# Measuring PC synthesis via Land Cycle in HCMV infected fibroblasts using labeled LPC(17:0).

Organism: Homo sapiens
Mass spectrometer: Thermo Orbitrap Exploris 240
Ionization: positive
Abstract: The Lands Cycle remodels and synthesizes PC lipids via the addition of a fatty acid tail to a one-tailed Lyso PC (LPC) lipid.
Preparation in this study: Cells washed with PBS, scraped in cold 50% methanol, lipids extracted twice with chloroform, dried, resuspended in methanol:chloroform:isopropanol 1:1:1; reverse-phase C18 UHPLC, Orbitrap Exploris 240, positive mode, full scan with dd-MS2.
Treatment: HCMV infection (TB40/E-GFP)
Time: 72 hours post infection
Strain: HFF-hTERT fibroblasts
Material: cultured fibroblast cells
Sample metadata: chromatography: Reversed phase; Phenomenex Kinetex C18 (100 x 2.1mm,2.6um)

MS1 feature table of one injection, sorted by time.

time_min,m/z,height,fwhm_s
7.60,799.543,6.2e5,12
7.60,759.222,4.3e5,12
7.60,781.573,4.1e5,9
7.62,783.068,6.3e5,9
7.62,798.089,5.4e5,10
7.63,418.259,5.5e5,9
7.63,770.628,3.2e5,8
7.64,516.514,7.7e5,3
7.64,808.641,4.6e5,8
7.66,833.673,5.9e5,6
7.66,404.206,3.0e5,6
7.67,1491.113,7.7e5,3
7.67,1486.082,7.6e5,3
7.67,1518.144,7.6e5,3
7.67,839.630,7.3e5,9
7.67,1547.180,7.3e5,5
7.67,1130.753,7.2e5,4
7.67,209.117,5.7e5,22
7.68,771.636,7.7e5,9
7.68,770.508,7.6e5,4
7.68,596.565,6.8e5,4
7.68,824.555,5.9e5,12
7.68,757.593,4.7e5,12
7.68,624.640,4.5e5,3
7.68,1470.091,3.8e5,3
7.68,760.219,2.7e5,5
7.70,1513.188,2.5e5,6
7.70,1507.146,2.3e5,7
7.71,718.592,5.5e5,11
7.71,832.582,5.2e5,6
7.71,719.541,3.8e5,6
7.71,478.389,3.6e5,8
7.72,635.464,6.1e5,5
7.72,853.646,4.6e5,8
7.73,657.585,7.0e5,4
7.73,624.412,2.9e5,11
7.75,1549.196,7.1e5,10
7.75,795.106,5.6e5,4
7.75,806.568,3.3e5,6
7.76,806.101,4.1e5,9
